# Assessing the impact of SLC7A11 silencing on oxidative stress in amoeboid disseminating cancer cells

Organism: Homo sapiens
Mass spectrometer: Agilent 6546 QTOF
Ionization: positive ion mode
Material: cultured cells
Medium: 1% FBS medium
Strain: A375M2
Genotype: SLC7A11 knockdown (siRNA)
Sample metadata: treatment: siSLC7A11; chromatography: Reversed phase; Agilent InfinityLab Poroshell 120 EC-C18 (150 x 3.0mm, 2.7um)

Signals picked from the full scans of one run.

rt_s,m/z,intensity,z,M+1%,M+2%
751,1155.919,1.7e4,-,-,-
751,931.848,1.6e4,-,-,-
751,1302.663,1.5e4,-,-,-
751,1280.426,1.5e4,2,105,-
751,1039.829,1.4e4,2,113,-
751,1282.907,1.4e4,2,101,-
751,1140.248,1.3e4,3,127,-
751,1160.584,1.2e4,-,-,-
751,1485.319,1.2e4,-,-,-
751,1304.903,1.2e4,2,89,-
751,1043.823,1.1e4,2,100,-
751,949.296,1.1e4,-,-,-
751,1321.657,1.1e4,2,84,-
751,1302.530,1.1e4,2,81,-
751,1510.461,1.0e4,-,-,-
751,1299.417,1.0e4,1,87,-
751,1026.129,9.7e3,2,127,-
751,1159.470,9.5e3,3,108,-
751,1160.484,9.3e3,-,-,-
751,933.299,9.1e3,-,-,-
751,1138.034,9.0e3,3,280,-
751,1044.220,9.0e3,-,-,-
751,1321.920,8.9e3,-,-,-
751,1162.238,8.8e3,-,-,-
751,1043.921,8.7e3,-,-,-
751,852.030,8.5e3,3,178,-
751,1463.460,8.4e3,-,-,-
751,1162.570,8.1e3,-,-,-
751,1304.279,8.1e3,2,201,-
751,1177.354,8.1e3,-,-,-
751,1460.781,7.9e3,-,-,-
751,1175.356,7.9e3,-,-,-
751,1156.249,7.7e3,-,-,-
751,1181.794,7.6e3,-,-,-
751,1281.050,7.6e3,-,-,-
751,1142.582,7.2e3,-,-,-
751,1327.022,7.0e3,-,-,-
751,1046.421,6.8e3,-,-,-
751,1145.695,6.5e3,-,-,-
752,1460.616,2.2e4,-,-,-
752,1304.653,1.4e4,2,84,-
752,945.572,1.2e4,-,-,-
752,1485.619,1.2e4,-,-,-
752,1140.143,1.1e4,3,125,-
752,1278.787,1.1e4,-,-,-
752,1042.335,1.1e4,-,-,-
752,1321.774,1.1e4,-,-,-
752,1044.124,1.1e4,-,-,-
752,1026.837,1.0e4,-,-,-
752,1280.284,9.2e3,-,-,-
752,1181.691,8.5e3,-,-,-
752,1488.618,8.5e3,-,-,-
752,1490.887,8.0e3,-,-,-
752,1488.887,7.2e3,-,-,-
752,1307.274,6.5e3,2,135,-
753,1027.033,1.3e4,-,-,-
753,1157.916,1.3e4,-,-,-
753,1459.902,1.3e4,-,-,-
753,1485.340,1.2e4,-,-,-
753,1485.765,1.1e4,-,-,-
753,1138.715,9.4e3,-,-,-
753,1162.697,8.7e3,-,-,-
753,945.761,8.7e3,-,-,-
753,1156.046,8.1e3,-,-,-
753,1307.654,8.0e3,-,-,-
753,1174.922,7.9e3,-,-,-
753,1327.148,7.6e3,-,-,-
753,852.536,7.6e3,-,-,-
753,1326.769,7.3e3,-,-,-
753,1283.670,6.8e3,-,-,-
754,929.304,1.2e4,1,54,-
754,1039.943,1.2e4,-,-,-
754,1136.075,1.1e4,-,-,-
754,1461.046,1.0e4,-,-,-
754,1158.147,8.4e3,-,-,-
754,1282.547,7.7e3,-,-,-
755,1024.436,1.1e4,-,-,-
755,1140.714,7.0e3,-,-,-
756,1023.042,8.9e3,-,-,-
756,1160.239,8.4e3,-,-,-
756,1149.806,8.0e3,-,-,-
756,1302.395,7.0e3,-,-,-
756,1293.168,6.7e3,-,-,-
756,1023.119,6.5e3,-,-,-
756,1305.412,6.0e3,-,-,-
756,1044.134,5.7e3,-,-,-
757,1149.819,1.3e4,-,-,-
757,1150.158,1.1e4,-,-,-
757,1034.939,8.9e3,-,-,-
757,1034.835,8.7e3,-,-,-
757,1035.239,7.9e3,-,-,-
757,945.669,7.9e3,-,-,-
757,1149.591,7.5e3,-,-,-
757,1043.733,6.0e3,-,-,-
757,1485.906,5.8e3,-,-,-
757,1286.158,5.6e3,-,-,-
757,396.889,5.2e3,-,-,-
757,1326.406,5.1e3,-,-,-
758,1293.413,1.0e4,-,-,-
758,1293.425,8.6e3,-,-,-
